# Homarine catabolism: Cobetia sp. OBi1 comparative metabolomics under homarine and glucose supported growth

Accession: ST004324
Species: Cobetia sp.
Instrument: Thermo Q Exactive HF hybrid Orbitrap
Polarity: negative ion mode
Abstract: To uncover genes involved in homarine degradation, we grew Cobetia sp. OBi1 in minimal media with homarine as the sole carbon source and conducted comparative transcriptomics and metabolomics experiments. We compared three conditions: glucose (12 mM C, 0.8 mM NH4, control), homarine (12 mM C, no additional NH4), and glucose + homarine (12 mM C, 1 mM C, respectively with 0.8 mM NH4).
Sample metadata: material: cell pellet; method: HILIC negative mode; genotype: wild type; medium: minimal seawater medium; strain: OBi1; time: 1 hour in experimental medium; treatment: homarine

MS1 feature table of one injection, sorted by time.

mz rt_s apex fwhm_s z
101.034 349 3.2e4 33 -
130.040 350 2.7e5 7 -
118.040 350 1.8e5 8 -
171.067 350 1.7e5 5 -
147.067 350 1.4e5 11 -
157.051 350 1.3e5 9 -
90.009 350 1.1e5 17 -
93.008 350 1.0e5 14 -
116.024 350 8.7e4 5 -
198.078 350 7.9e4 6 -
144.056 350 7.9e4 7 -
89.013 350 6.1e4 12 -
473.168 350 4.6e4 15 -
173.046 350 4.4e4 17 -
202.073 350 4.3e4 9 -
200.093 350 4.3e4 6 -
160.051 350 4.3e4 8 -
187.061 350 4.0e4 12 -
165.077 350 3.7e4 9 -
119.024 350 3.6e4 5 -
93.019 351 1.3e5 4 -
212.130 351 8.6e4 26 -
206.163 351 6.4e4 38 -
125.899 351 6.2e4 16 -
146.024 351 6.1e4 11 -
96.019 351 2.9e4 11 -
68.024 352 9.5e4 8 -
61.027 352 7.5e4 23 -
212.133 352 6.4e4 14 -
140.034 352 4.9e4 12 -
161.082 352 4.6e4 9 -
94.996 352 3.7e4 53 -
269.249 352 3.5e4 14 -
214.080 353 2.7e5 35 -
141.000 353 2.5e5 31 -
159.077 353 2.3e5 68 -
148.051 353 1.5e5 8 -
110.024 353 1.4e5 28 -
61.017 353 1.1e5 33 -
93.019 353 1.1e5 9 -
212.876 353 6.8e4 14 -
211.278 353 6.5e4 14 -
227.085 353 5.5e4 51 -
159.011 353 4.0e4 33 -
146.096 353 3.9e4 22 -
123.019 353 3.2e4 11 -
126.055 353 3.1e4 14 -
99.019 354 1.8e5 14 -
76.987 354 1.7e5 8 -
148.112 354 1.0e5 26 -
96.008 354 7.9e4 28 -
84.019 354 6.9e4 12 -
120.030 354 6.3e4 7 -
200.056 354 4.6e4 24 -
94.040 354 3.7e4 9 -
78.972 354 3.3e4 18 -
119.034 354 3.1e4 27 -
289.068 355 8.4e4 26 -
157.007 355 4.2e4 9 -
112.022 357 1.7e5 27 -
171.138 357 7.9e4 152 -
487.132 357 5.2e4 19 -
112.039 357 4.4e4 23 -
127.050 357 3.7e4 10 -
265.157 357 3.3e4 82 -
152.034 357 6.8e4 41 -
123.008 357 4.3e4 17 -
112.016 357 3.5e4 9 -
130.930 357 3.4e4 44 -
93.000 358 3.4e4 18 -
95.975 359 1.2e5 96 -
61.036 359 6.6e4 22 -
403.147 359 4.4e4 13 -
221.154 360 7.8e4 154 -
158.016 360 5.2e4 17 -
481.194 361 3.6e4 11 -
129.029 361 3.4e4 72 -
214.081 362 2.6e5 13 -
265.044 362 8.2e4 18 -
337.331 362 3.4e4 13 -
227.083 363 3.7e4 8 -
269.249 363 3.2e4 10 -
61.998 364 1.1e5 47 -
402.092 365 3.3e4 16 -
454.150 365 3.0e4 10 -
281.036 366 5.0e4 18 -
279.039 367 1.4e5 18 -
61.010 367 3.8e4 6 -
370.974 368 5.6e4 16 -
143.070 368 3.9e4 96 -
76.987 369 2.4e5 5 -
96.056 369 1.2e5 9 -
93.008 369 1.1e5 6 -
116.024 369 6.8e4 13 -
161.045 369 6.7e4 9 -
161.082 369 6.2e4 12 -
160.051 369 4.4e4 18 -
115.050 369 3.6e4 6 -
228.088 369 3.1e4 16 -
142.040 369 3.0e4 18 -
145.051 370 3.1e5 5 -
120.056 370 3.0e5 5 -
136.051 370 2.8e5 6 -
121.051 370 2.4e5 5 -
81.045 370 2.3e5 6 -
163.062 370 2.3e5 5 -
82.029 370 2.2e5 13 -
110.035 370 2.1e5 6 -
95.024 370 2.1e5 6 -
123.055 370 2.1e5 6 -
61.001 370 2.0e5 6 -
105.045 370 2.0e5 11 -
133.051 370 2.0e5 5 -
130.040 370 1.9e5 5 -
148.051 370 1.8e5 6 -
134.035 370 1.8e5 5 -
97.040 370 1.8e5 6 -
122.035 370 1.8e5 6 -
118.040 370 1.6e5 9 -
150.066 370 1.5e5 5 -
131.035 370 1.4e5 5 -
171.067 370 1.4e5 5 -
107.024 370 1.4e5 6 -
138.066 370 1.3e5 5 -
147.067 370 1.3e5 5 -
157.051 370 1.3e5 8 -
186.078 370 1.3e5 4 -
159.067 370 1.3e5 6 -
108.019 370 1.2e5 5 -
177.077 370 1.2e5 5 -
108.055 370 1.1e5 6 -
175.062 370 1.1e5 9 -
149.046 370 1.0e5 7 -
121.040 370 1.0e5 9 -
134.071 370 1.0e5 6 -
125.035 370 9.2e4 8 -
173.082 370 9.0e4 9 -
135.067 370 8.9e4 11 -
67.029 370 8.4e4 5 -
162.066 370 8.2e4 8 -
84.019 370 7.7e4 5 -
172.062 370 7.6e4 7 -
198.078 370 7.5e4 10 -
146.071 370 7.3e4 11 -
162.078 370 7.3e4 5 -
189.077 370 7.1e4 8 -
123.066 370 6.5e4 7 -
200.094 370 5.7e4 6 -
190.073 370 5.3e4 4 -
98.035 370 5.2e4 7 -
61.004 370 5.2e4 6 -
185.082 370 5.0e4 4 -
225.089 370 4.7e4 10 -
135.055 370 4.6e4 8 -
146.035 370 4.5e4 24 -
119.024 370 4.0e4 18 -
137.046 370 3.7e4 4 -
191.093 370 3.5e4 6 -
132.867 370 3.4e4 15 -
84.027 370 3.3e4 17 -
69.008 371 1.1e5 7 -
61.017 371 1.0e5 18 -
202.073 371 5.7e4 19 -
140.045 371 4.7e4 15 -
381.006 371 4.6e4 19 -
184.062 371 3.8e4 18 -
123.019 371 3.7e4 24 -
115.014 371 3.6e4 26 -
61.998 374 9.0e4 27 -
61.027 374 5.0e4 19 -
144.056 375 7.7e4 18 -
119.060 375 6.4e4 17 -
196.062 376 3.3e4 13 -
90.009 381 9.5e4 6 -
66.008 381 8.4e4 11 -
173.082 381 7.8e4 8 -
89.013 381 5.4e4 19 -
174.078 381 4.8e4 16 -
258.921 381 4.3e4 52 -
156.995 381 3.7e4 78 -
95.024 382 1.3e5 9 -
187.062 382 6.3e4 18 -
216.089 382 5.9e4 18 -
173.046 382 5.2e4 9 -
108.038 382 4.9e4 7 -
158.046 382 4.7e4 7 -
210.078 382 4.5e4 6 -
199.073 382 4.1e4 9 -
152.046 382 4.0e4 18 -
92.032 382 3.4e4 9 -
292.192 383 4.1e4 34 -
61.009 383 3.5e4 11 -
76.987 384 9.3e4 10 -
119.034 385 4.8e4 21 -
105.935 388 8.7e4 92 -
136.051 391 1.4e5 10 -
76.987 391 1.2e5 6 -
124.050 391 1.1e5 11 -
138.066 391 8.0e4 14 -
69.008 391 4.9e4 6 -
